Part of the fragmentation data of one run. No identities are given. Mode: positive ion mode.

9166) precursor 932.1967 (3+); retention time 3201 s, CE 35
822.4389:23 850.9713:20 855.4756:16 893.0936:75 1027.0906:27 1177.6425:37 1282.7482:63 1882.4261:19 1900.2848:22 1921.0901:17 1946.0717:23 1955.0081:18 1955.8358:15 1966.7273:66 1973.7579:100 1975.2281:84 1976.0690:20 1978.9205:22

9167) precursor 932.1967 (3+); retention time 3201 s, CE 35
742.3811:11 765.8732:7 822.6269:23 851.1513:17 855.6406:15 893.4722:100 898.6122:14 949.2109:12 1027.3888:40 1094.7700:11 1151.7704:12 1177.5757:17 1178.1953:41 1282.7524:30 1283.4213:43 1334.5828:7 1872.9558:15 1948.0159:9

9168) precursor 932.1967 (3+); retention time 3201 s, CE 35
822.3398:9 822.9872:16 851.2386:14 855.9366:18 893.7220:100 949.5127:11 1027.4756:29 1028.1853:16 1094.6577:8 1151.8103:10 1152.8099:8 1178.1243:29 1178.7654:25 1283.0883:32 1283.7345:50 1983.9760:8 1992.7448:34 1999.9109:13

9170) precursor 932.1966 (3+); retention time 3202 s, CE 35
765.8270:7 822.4177:20 850.9565:15 855.5242:10 893.1767:100 898.6088:15 948.7967:9 1027.1067:37 1094.6924:14 1151.8208:18 1177.8083:74 1282.6575:66 1283.4851:12 1334.5483:6 1530.6738:8 1643.8065:12 1969.7338:24 1996.4132:7

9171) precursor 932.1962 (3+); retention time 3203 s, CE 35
742.4077:10 822.4014:19 851.0701:15 855.5839:14 893.3039:100 898.6399:14 949.0306:13 1027.0334:28 1027.7075:14 1094.7770:10 1151.8301:14 1177.8203:58 1282.9576:82 1334.5939:9 1953.6599:8 1964.4469:21 1965.3416:9 1980.5138:15

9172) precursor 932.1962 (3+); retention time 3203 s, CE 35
893.1332:25 898.7017:11 948.9847:14 1027.0645:30 1151.7456:18 1177.5847:22 1282.7120:44 1878.8640:9 1892.0402:29 1895.8873:11 1921.6970:26 1947.6635:11 1950.8240:41 1970.6228:16 1973.6271:13 1977.8612:20 1993.9285:9 1999.8005:100

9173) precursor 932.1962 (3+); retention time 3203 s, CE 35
742.3785:9 766.0411:9 822.3620:11 823.0888:10 851.1255:20 855.6581:14 893.4311:100 898.5955:10 948.9980:9 1027.3022:40 1094.7631:11 1095.7380:7 1151.8066:9 1177.9749:52 1283.0756:56 1284.0275:9 1968.7164:6 1998.3962:11

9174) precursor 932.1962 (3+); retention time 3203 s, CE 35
742.3640:8 822.9348:17 851.4136:11 856.1121:10 893.6715:100 898.6629:9 899.6324:8 949.5352:9 1027.5486:43 1028.3296:9 1151.7634:8 1152.7401:10 1178.0735:38 1178.7373:23 1283.1296:25 1283.7574:53 1993.3282:9 1999.8229:23

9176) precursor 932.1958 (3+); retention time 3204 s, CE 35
742.3882:8 822.6557:20 851.3279:10 856.0589:15 893.6799:100 898.6229:10 899.6060:9 1027.4075:33 1028.0863:14 1095.7711:8 1151.7822:8 1152.7793:9 1178.0986:41 1178.8467:24 1283.1671:29 1283.8346:41 1335.6207:7 1971.7330:11

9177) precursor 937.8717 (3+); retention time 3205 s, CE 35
785.9884:18 898.7891:65 1290.6486:16 1838.3318:28 1883.8074:55 1887.3807:56 1928.7233:24 1937.8773:44 1947.3995:54 1951.5046:32 1956.9542:100 1962.7999:35 1975.6056:51 1977.8553:28 1979.1476:45 1988.1658:87 1989.8043:45 1993.8499:19

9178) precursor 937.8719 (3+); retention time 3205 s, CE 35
772.3674:6 898.9039:9 918.8647:5 1291.4359:5 1873.8328:7 1915.4049:8 1935.1505:5 1959.7424:5 1962.7103:6 1979.7214:9 1980.9290:100 1983.5341:5 1987.0243:22 1989.5328:7 1990.4714:14 1995.3577:27 1998.3539:35 1999.4061:4

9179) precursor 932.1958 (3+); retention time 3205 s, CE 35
633.7793:8 823.2176:14 851.7520:9 856.3184:19 894.2026:100 950.1889:9 1027.9108:11 1028.6570:28 1152.9622:15 1178.0806:8 1179.1014:46 1284.0179:52 1284.8024:18 1972.7219:14 1982.2528:38 1983.9030:23 1985.3580:12 1988.8712:42

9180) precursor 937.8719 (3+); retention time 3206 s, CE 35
898.7657:2 1813.7922:3 1871.0204:10 1880.1707:3 1900.0548:2 1922.4935:3 1934.2281:4 1952.4520:2 1965.3792:2 1975.4611:5 1980.6923:2 1986.7762:12 1992.0487:2 1993.0071:4 1994.6023:100 1996.0929:2 1998.4041:8 1999.7322:6

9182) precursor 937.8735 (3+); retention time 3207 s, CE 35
898.8627:22 1762.7419:17 1903.4969:48 1912.1039:20 1923.8158:16 1924.6052:12 1929.8068:52 1936.5922:16 1954.5338:100 1957.1569:15 1962.5251:84 1968.7957:16 1979.4635:40 1981.9070:26 1984.9890:13 1987.4542:25 1990.0139:13 1997.3060:89

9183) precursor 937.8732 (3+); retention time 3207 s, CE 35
1185.9910:5 1811.8995:6 1890.8519:5 1918.7833:7 1935.2782:9 1937.7360:32 1940.7311:6 1956.1012:30 1961.6925:4 1964.7781:12 1967.1409:16 1972.4666:20 1976.6669:5 1985.2693:100 1992.9305:9 1994.5477:57 1998.5936:6 1999.6559:8

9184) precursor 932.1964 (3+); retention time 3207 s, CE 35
742.4415:11 766.7715:10 823.1533:15 823.9971:12 851.5382:13 856.4479:22 894.1282:100 1027.8812:36 1028.6519:23 1178.6125:22 1179.2871:61 1283.7512:36 1284.3932:82 1941.0999:29 1949.9415:20 1964.8336:23 1972.8632:25 1990.8199:41

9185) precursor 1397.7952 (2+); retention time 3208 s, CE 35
898.7024:23 1151.7825:67 1177.8597:28 1205.4702:21 1264.8357:26 1282.6941:53 1334.5687:62 1339.2091:60 1460.9191:100 1589.9440:50 1643.9474:50 1718.0397:23 1881.0743:56 1933.4344:33 1941.3229:23 1984.2509:62 1986.8239:25 1994.1268:23

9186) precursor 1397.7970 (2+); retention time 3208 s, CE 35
1094.6638:32 1151.7953:72 1152.8193:31 1205.5920:30 1264.7759:27 1283.0121:100 1334.6630:65 1335.7517:34 1339.5375:96 1460.9427:92 1461.9574:50 1589.8958:50 1643.6976:49 1644.7433:34 1700.9054:31 1717.9780:27 1881.1346:39 1882.1415:34

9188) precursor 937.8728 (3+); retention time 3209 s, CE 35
898.6613:16 1865.8337:15 1867.7333:41 1872.2532:14 1900.7560:19 1922.3035:89 1945.8093:26 1947.3514:18 1948.9836:13 1958.9705:14 1965.5492:17 1974.7399:20 1981.1248:59 1983.6344:15 1988.6364:61 1992.4882:50 1993.6721:28 1994.3864:100

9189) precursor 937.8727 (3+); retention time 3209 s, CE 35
898.9369:15 1035.6222:6 1851.1576:29 1932.6511:59 1936.9548:13 1938.2255:14 1939.8495:11 1942.2899:96 1957.7386:25 1959.5648:6 1966.4149:14 1981.9177:20 1983.0540:18 1986.1379:11 1988.3240:7 1989.4045:11 1992.2784:11 1997.4574:100

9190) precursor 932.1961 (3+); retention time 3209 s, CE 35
766.8088:10 823.5753:23 856.5433:14 894.1231:100 950.2478:11 1027.9835:23 1028.7769:24 1152.8884:10 1178.3424:10 1179.0596:31 1179.7402:10 1284.3679:59 1877.9288:14 1914.8009:10 1951.9481:25 1962.7675:15 1974.1047:29 1994.3782:17

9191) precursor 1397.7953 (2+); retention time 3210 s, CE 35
1094.8647:23 1151.8574:71 1205.5990:24 1282.6603:66 1334.6448:90 1339.3477:86 1460.9286:100 1590.0366:42 1643.7571:47 1717.9996:32 1881.0593:57 1896.6340:26 1952.9987:57 1972.1400:24 1974.9036:22 1990.3488:33 1993.2649:33 1996.4935:26

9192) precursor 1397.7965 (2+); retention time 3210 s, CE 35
1094.7755:41 1151.7949:73 1152.8315:29 1264.8899:28 1283.0791:64 1334.6086:69 1335.6108:37 1339.6699:100 1460.9666:86 1462.0619:69 1589.9508:33 1643.8798:42 1644.7555:28 1881.1119:31 1882.1085:33 1938.0583:65 1990.6927:52 1993.2335:69

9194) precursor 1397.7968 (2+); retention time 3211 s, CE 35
1077.5974:27 1151.7458:71 1177.7346:23 1205.5396:20 1264.9138:20 1282.6449:65 1334.5526:63 1339.2869:66 1460.9066:100 1589.9015:39 1643.7690:46 1700.9589:24 1718.1012:30 1867.9752:34 1881.1798:42 1911.1907:20 1918.9879:21 1987.4164:33

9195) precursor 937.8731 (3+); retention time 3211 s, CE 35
1076.6078:10 1883.5253:22 1901.0905:41 1914.9197:15 1923.4825:39 1930.3186:11 1937.6804:22 1946.6344:100 1967.0198:69 1969.4882:9 1971.7599:70 1973.6522:19 1976.3914:20 1978.0271:29 1984.8756:19 1986.3383:85 1991.6991:28 1994.8303:13

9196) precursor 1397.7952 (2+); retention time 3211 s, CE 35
898.6039:32 1094.6968:35 1151.7782:63 1152.7689:33 1178.0322:38 1283.0734:87 1334.5729:85 1335.7107:61 1339.5691:90 1460.9071:100 1461.9443:67 1590.0627:45 1590.9337:27 1643.7827:45 1644.8153:28 1881.0453:26 1882.1044:39 1986.8859:30

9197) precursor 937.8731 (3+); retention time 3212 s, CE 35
731.5873:6 1036.1040:5 1186.7694:14 1830.6500:6 1860.5966:28 1872.8943:12 1920.6632:6 1924.3865:6 1926.4276:45 1951.0282:22 1954.2484:7 1960.2522:9 1962.8732:10 1964.9828:75 1966.5090:100 1989.4781:26 1996.2289:8 1999.7294:7

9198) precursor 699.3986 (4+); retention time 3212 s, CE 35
667.8723:26 670.1799:53 822.5174:19 850.9576:25 855.5615:40 893.3206:64 1829.0095:35 1869.3542:32 1911.2560:20 1938.2628:100 1949.8058:25 1966.4490:20 1976.4750:38 1986.6560:48 1989.1398:19 1989.8665:28 1995.9427:69 1997.8700:25

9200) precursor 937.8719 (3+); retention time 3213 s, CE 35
898.3234:3 1001.6819:2 1035.0415:2 1891.4288:7 1919.3542:2 1925.3571:3 1938.4156:2 1947.6337:13 1966.1271:2 1970.5201:2 1976.0704:3 1978.5139:9 1987.6517:3 1989.9906:100 1991.2590:2 1995.1002:11 1997.9520:15 1998.7786:2

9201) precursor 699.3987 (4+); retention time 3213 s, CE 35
670.1130:11 731.1143:7 855.5113:10 893.2657:13 1817.1119:9 1888.8030:11 1934.2135:10 1943.8197:7 1948.2698:7 1951.9426:6 1958.6134:15 1971.8309:73 1976.7350:8 1983.4415:59 1988.1154:7 1991.5863:100 1995.2860:17 1999.0585:16

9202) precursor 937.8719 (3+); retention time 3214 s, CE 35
548.3932:3 1036.0144:4 1913.1986:5 1938.3103:5 1941.2504:5 1968.3503:14 1969.4470:7 1973.0330:8 1976.6925:38 1977.7445:7 1978.9127:3 1981.8743:10 1984.8707:6 1990.4529:3 1993.6874:13 1995.6075:100 1998.2996:3 1999.3759:3

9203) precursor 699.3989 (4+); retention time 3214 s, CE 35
667.7702:11 670.1995:23 731.0631:15 855.3774:13 893.2573:34 914.2846:7 1177.7836:8 1894.8859:17 1922.2767:100 1940.4294:36 1942.7589:33 1951.9778:6 1956.9050:28 1978.6339:14 1981.4320:7 1994.0374:6 1996.5593:39 1999.0193:10

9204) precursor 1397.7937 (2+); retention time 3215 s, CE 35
1151.8262:23 1177.6553:21 1282.6880:20 1334.6316:31 1339.2949:37 1460.9446:29 1886.6713:100 1891.8567:13 1941.0183:21 1970.2377:76 1981.3495:15 1986.2286:62 1987.0984:39 1989.8547:28 1993.2645:32 1994.0959:30 1998.3815:66 1999.3363:22

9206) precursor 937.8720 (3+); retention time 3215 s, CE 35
1012.9209:14 1883.9147:13 1904.1417:9 1957.1031:7 1964.5245:11 1966.3387:16 1970.6722:15 1974.2103:100 1975.5447:12 1976.6111:63 1982.8762:8 1985.5549:14 1987.4290:47 1990.1251:16 1992.1312:8 1994.1814:50 1997.4197:16 1999.0516:26

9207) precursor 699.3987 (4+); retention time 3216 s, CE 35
667.9833:25 670.1563:78 670.7957:11 672.8023:15 731.0038:24 822.5301:30 850.7914:13 855.6539:28 893.2446:70 1917.6389:11 1922.0253:100 1930.5770:40 1947.0448:18 1961.8622:17 1972.3463:68 1982.0431:12 1989.4065:15 1998.3147:51

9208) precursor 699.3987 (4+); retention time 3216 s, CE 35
668.0526:32 670.2477:96 730.8974:40 822.4794:34 851.0266:30 855.5282:64 859.6433:23 893.3809:100 1911.2893:23 1936.7765:65 1938.2726:27 1968.1589:54 1973.9144:50 1976.6581:26 1978.3553:29 1982.4451:21 1988.1912:24 1998.2894:54

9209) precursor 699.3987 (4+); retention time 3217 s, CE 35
670.1482:35 855.4738:24 893.2493:13 1831.0453:11 1876.4401:24 1897.7483:8 1915.9020:12 1920.1003:8 1929.6790:9 1944.6674:12 1956.7289:8 1968.9817:53 1975.3263:67 1978.1669:10 1984.3752:100 1992.1296:82 1993.7662:93 1997.0138:28

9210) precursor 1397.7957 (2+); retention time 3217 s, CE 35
1151.7770:58 1152.7778:57 1283.1218:57 1283.7377:50 1334.6259:60 1335.6067:67 1339.7283:100 1340.4785:43 1461.0419:93 1461.9359:95 1590.9625:44 1643.8073:40 1644.7238:51 1882.0963:38 1953.6727:72 1955.6698:62 1968.2335:45 1979.7698:77

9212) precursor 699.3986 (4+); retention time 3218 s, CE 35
668.0441:40 670.3481:100 672.9883:22 731.2525:18 802.4410:12 851.0783:22 855.6918:61 893.2679:52 893.9155:16 914.4648:13 1887.7255:29 1912.9768:15 1938.7664:18 1945.4625:18 1948.9998:23 1958.2941:17 1978.4086:61 1982.1632:14

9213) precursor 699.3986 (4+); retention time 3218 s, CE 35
670.0173:26 893.1308:36 1824.9744:20 1894.8440:37 1907.2917:41 1912.2601:23 1927.7648:70 1950.3842:28 1953.3889:25 1957.6799:23 1973.6322:27 1977.4280:26 1986.0480:46 1988.2766:100 1991.6945:31 1995.4117:56 1996.1886:59 1998.0697:19

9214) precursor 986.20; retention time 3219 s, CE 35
704.3196:16 725.5577:45 868.2410:33 869.9843:41 888.9692:21 889.7087:16 914.5266:16 917.9056:26 926.6272:15 932.1422:32 935.6869:34 936.3324:22 953.9951:12 954.7142:14 957.1312:25 964.3267:19 965.8047:100 969.5696:30

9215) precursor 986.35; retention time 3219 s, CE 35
672.9142:28 742.6495:21 849.4741:40 864.3693:22 874.6068:23 888.4142:35 900.1553:51 915.9026:23 918.4172:29 930.2013:46 941.1971:31 944.6398:43 956.8470:86 958.8129:53 960.0975:37 964.4221:21 965.9116:100 969.6575:27

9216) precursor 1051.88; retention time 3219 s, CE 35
431.2783:36 521.4164:39 624.0386:13 694.5572:9 765.4395:17 834.6281:17 835.4675:24 921.4950:28 939.5077:15 956.4272:18 972.5404:27 979.3027:17 981.9971:58 1005.9084:79 1015.9514:32 1027.2572:100 1033.3708:42 1034.5028:25

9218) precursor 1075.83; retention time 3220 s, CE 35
633.5659:53 760.5072:86 825.5573:100 977.7043:14 997.3748:74 1039.0234:9 1044.3892:10 1057.6879:31

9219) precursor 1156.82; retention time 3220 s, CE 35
394.4674:49 517.9594:20 672.0125:31 812.9484:84 881.5515:22 882.6476:11 887.8763:64 921.5254:15 1069.3962:61 1096.5909:55 1109.7158:26 1111.2893:100 1115.3680:43 1132.2068:14 1133.2769:60 1134.1462:15 1134.9355:32 1146.1194:28

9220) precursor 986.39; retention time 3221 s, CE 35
410.4196:14 442.2501:14 726.9265:71 731.3599:34 863.9896:60 874.4656:33 875.7545:17 882.1783:23 884.3252:41 929.8174:40 941.3756:99 946.5664:22 956.8083:58 962.5081:100 963.9908:99 965.4127:31 969.2877:96 971.2129:24

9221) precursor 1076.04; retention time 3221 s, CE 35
725.3348:68 857.4508:58 871.2640:51 897.2278:72 921.6387:6 937.9105:58 968.3643:100 1029.1803:100 1038.9604:43 1041.9061:23 1061.0984:35

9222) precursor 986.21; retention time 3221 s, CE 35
514.5610:5 625.3738:5 684.0721:8 743.3385:5 754.0695:4 868.0850:46 882.5952:21 883.9829:6 900.3948:5 918.0879:16 922.2429:4 959.3259:13 960.2081:9 963.7596:20 964.5773:8 965.7529:23 968.2714:42 969.6868:100

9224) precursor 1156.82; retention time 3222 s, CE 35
552.2192:32 557.3811:18 793.6869:21 840.5497:19 875.7786:15 975.0730:32 988.1660:19 1015.4282:26 1045.0599:45 1063.9700:27 1102.9141:11 1114.6567:27 1116.5837:37 1119.4198:86 1120.0688:43 1121.6116:23 1122.7583:10 1134.8909:100

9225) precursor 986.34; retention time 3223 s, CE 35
576.8544:33 730.9039:33 754.5435:100 755.2710:28 771.7754:30 776.4988:29 863.7450:41 883.4858:28 892.6348:57 930.4176:39 935.7909:71 937.7275:64 942.8115:33 944.5427:65 947.8389:34 960.8955:38 966.1824:74 969.4553:49

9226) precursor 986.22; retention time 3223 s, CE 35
447.3430:36 544.0217:39 568.6252:26 633.2643:34 742.4587:68 856.7894:38 863.8513:53 865.8726:83 895.1796:49 900.3656:90 926.2869:48 940.1466:89 941.6726:100 943.7371:49 946.8770:94 959.7875:61 960.5358:31 969.7632:48

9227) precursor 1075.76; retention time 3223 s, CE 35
434.4761:6 555.6426:10 596.3715:11 715.7676:82 797.3695:16 808.5981:11 1035.5940:100 1037.3976:90

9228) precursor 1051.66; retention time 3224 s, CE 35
839.5427:25 937.8950:31 950.9449:100 984.9163:65

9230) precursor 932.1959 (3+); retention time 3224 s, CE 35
742.4048:19 765.9165:16 822.3591:15 851.0123:16 893.1371:100 898.6152:23 948.9622:13 1027.1243:52 1094.7839:14 1151.7886:15 1177.7012:67 1282.8654:84 1878.5028:20 1888.8323:17 1911.3621:18 1953.2229:41 1954.9894:30 1993.8470:13

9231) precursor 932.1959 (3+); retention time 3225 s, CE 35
742.4239:16 822.3683:25 850.9882:16 855.6003:21 893.3179:100 898.5652:13 1027.0283:23 1027.6501:36 1094.6979:13 1151.8508:18 1177.8535:62 1282.9169:76 1334.3680:9 1926.3812:15 1971.9631:14 1988.5856:16 1994.8190:16 1998.8850:17

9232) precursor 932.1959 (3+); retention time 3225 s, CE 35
742.4780:8 822.3450:13 823.1072:8 851.1388:20 855.6159:15 893.4623:100 898.7107:9 949.5682:9 1027.3904:35 1094.6898:9 1151.7915:11 1177.9211:50 1178.8909:11 1282.6461:20 1283.3501:51 1942.3855:9 1987.4237:17 1997.6412:17

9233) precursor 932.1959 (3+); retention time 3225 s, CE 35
765.9980:15 893.2007:56 902.3212:15 1027.2703:29 1156.2498:17 1177.5840:26 1282.6935:43 1958.3669:100 1964.0829:21 1971.1447:65 1972.3303:16 1975.5339:18 1980.7455:78 1986.4744:16 1987.5004:20 1990.5447:34 1998.3368:24 1999.2980:17

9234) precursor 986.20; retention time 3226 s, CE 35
683.8235:17 742.3639:22 743.6523:16 765.0479:3 787.5629:10 805.8066:9 825.7902:12 866.1906:7 900.3788:30 916.5524:31 917.3805:7 919.0065:10 920.0221:6 957.7804:4 959.7773:42 961.8267:27 962.7841:100

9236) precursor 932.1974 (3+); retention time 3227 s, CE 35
893.2209:73 1027.1910:70 1177.6553:28 1282.7474:61 1283.4109:32 1914.3645:26 1939.2395:26 1955.1686:57 1966.3191:100 1979.9503:26 1981.8777:54 1986.0023:34 1988.3505:40 1989.3280:69 1992.4161:63 1994.7548:81 1999.0045:49 1999.7258:80

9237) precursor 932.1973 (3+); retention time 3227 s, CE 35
822.3421:10 851.1841:11 855.5593:10 893.3391:61 1027.2214:20 1177.6356:19 1178.2493:12 1282.9950:35 1793.2693:13 1824.4047:18 1899.5170:12 1931.9456:13 1957.6093:14 1958.5453:12 1965.8787:26 1985.1740:8 1995.0779:100 1996.9337:16

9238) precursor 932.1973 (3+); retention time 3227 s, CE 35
893.0963:83 1027.0382:46 1282.7502:67 1866.4269:67 1882.9827:100 1932.6849:34 1939.2961:54 1944.6096:92 1956.5126:92 1963.5426:41 1966.5042:48 1971.0878:36 1977.1324:40 1978.1354:75 1980.4845:62 1995.5121:97 1996.8392:41 1999.7234:76

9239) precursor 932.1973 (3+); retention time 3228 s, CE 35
822.4155:15 851.2489:13 855.8076:13 893.4061:100 1027.3064:46 1151.8673:14 1177.9288:55 1178.7129:14 1283.1583:67 1283.9449:13 1945.2609:16 1964.7756:21 1977.1414:14 1981.5680:17 1982.5497:21 1988.8273:14 1995.8020:15 1999.5970:19

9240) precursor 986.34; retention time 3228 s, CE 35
604.3679:31 633.4039:35 801.3215:33 831.7753:33 856.1036:34 857.0466:36 863.3608:27 868.0016:34 890.8893:38 900.4357:42 901.3849:49 903.3333:63 941.6536:76 942.7271:100 948.6663:30 963.1719:56 966.1494:30 969.6738:74

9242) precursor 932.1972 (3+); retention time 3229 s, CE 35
850.9272:21 855.4725:20 893.2504:100 1027.0768:76 1177.7168:41 1282.7823:85 1900.2659:53 1924.9656:18 1955.5463:56 1962.6486:69 1965.2122:20 1971.4225:18 1974.9530:22 1979.3719:53 1982.9457:38 1985.4410:18 1993.0607:22 1994.9684:49

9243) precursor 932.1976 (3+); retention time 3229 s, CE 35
850.9686:17 893.2766:100 1027.3403:47 1151.7507:17 1177.8948:42 1283.0199:99 1924.0081:35 1925.7545:21 1928.0725:18 1930.1423:77 1936.7059:16 1957.6869:29 1974.2631:16 1977.0243:15 1978.2614:21 1984.9275:40 1987.1569:17 1994.1707:18

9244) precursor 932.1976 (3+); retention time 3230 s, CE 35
765.9243:12 822.6757:24 851.6035:24 855.8599:14 893.5529:91 949.6792:14 1027.3567:37 1094.6906:12 1178.0308:59 1283.5321:67 1864.2816:22 1932.7719:19 1948.7218:16 1970.2557:100 1976.5017:15 1986.5236:19 1994.7721:16 1998.9796:13

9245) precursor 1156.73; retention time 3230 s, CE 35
408.8716:19 430.6518:47 781.6194:14 796.0350:22 867.8142:28 894.6788:15 923.6232:17 958.7043:14 1023.0134:5 1056.5614:30 1076.6337:6 1095.0759:30 1128.5974:7 1133.5923:45 1136.9545:100 1138.2786:11

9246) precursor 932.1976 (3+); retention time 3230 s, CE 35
822.4715:18 893.1099:49 1282.6423:13 1899.1863:20 1936.2498:15 1939.4545:12 1942.0035:34 1942.7701:13 1943.8978:19 1954.6703:20 1964.1212:48 1969.2203:41 1970.3038:84 1973.0629:36 1977.9652:11 1990.4460:100 1997.7399:15 1998.7601:24

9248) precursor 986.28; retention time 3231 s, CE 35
625.5318:29 719.4838:25 742.6013:28 854.0906:32 856.1876:14 863.7405:36 865.5031:14 898.5193:19 900.7542:41 918.1719:21 938.2450:20 942.7694:100 959.5709:25 962.8057:31 965.5634:20 966.1904:51 967.8779:68 969.0568:18

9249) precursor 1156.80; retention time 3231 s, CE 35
399.3752:12 500.9444:12 563.6581:12 641.3510:7 651.5055:32 776.5133:45 829.6802:11 898.6495:20 942.2849:10 959.5599:40 1018.1499:32 1020.7102:26 1052.3398:26 1056.4722:6 1071.6044:100 1098.3870:48 1135.4647:37

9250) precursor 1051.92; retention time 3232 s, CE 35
468.9762:15 589.9176:20 636.5521:84 764.9803:16 771.6022:43 888.5007:61 889.1635:17 929.4629:50 937.3881:83 994.3546:100 1025.2012:40 1025.8413:29 1034.2610:10 1038.1494:78

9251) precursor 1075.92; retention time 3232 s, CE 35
500.2782:32 523.3436:14 744.1226:14 781.3143:9 792.0303:46 834.5686:14 894.5160:5 898.7418:8 900.5637:11 930.0289:12 954.8871:13 971.1304:16 980.5530:9 985.2971:19 1000.6069:29 1036.7461:100 1039.4552:30 1041.0752:56

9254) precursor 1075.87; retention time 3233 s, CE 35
596.2866:3 604.8392:9 625.5969:2 758.6715:4 765.2155:7 791.8433:14 863.5027:18 893.7888:4 911.6189:6 958.6575:6 960.4043:13 974.1780:6 978.3744:10 1031.6411:6 1039.8024:26 1054.5940:100 1056.7817:11 1058.6980:4

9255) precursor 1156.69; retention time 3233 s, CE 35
680.5417:9 865.3563:10 899.0275:14 914.6949:28 931.4602:4 1061.4141:31 1071.6733:90 1103.5646:18 1118.1617:8 1126.2405:100 1127.7405:43 1136.9580:41 1137.5796:13

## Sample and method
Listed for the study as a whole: food metagenome, blank sample
MS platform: LTQ-FT (Thermo Fisher Scientific)
This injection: food: Liquid milk; organism: food metagenome
Study: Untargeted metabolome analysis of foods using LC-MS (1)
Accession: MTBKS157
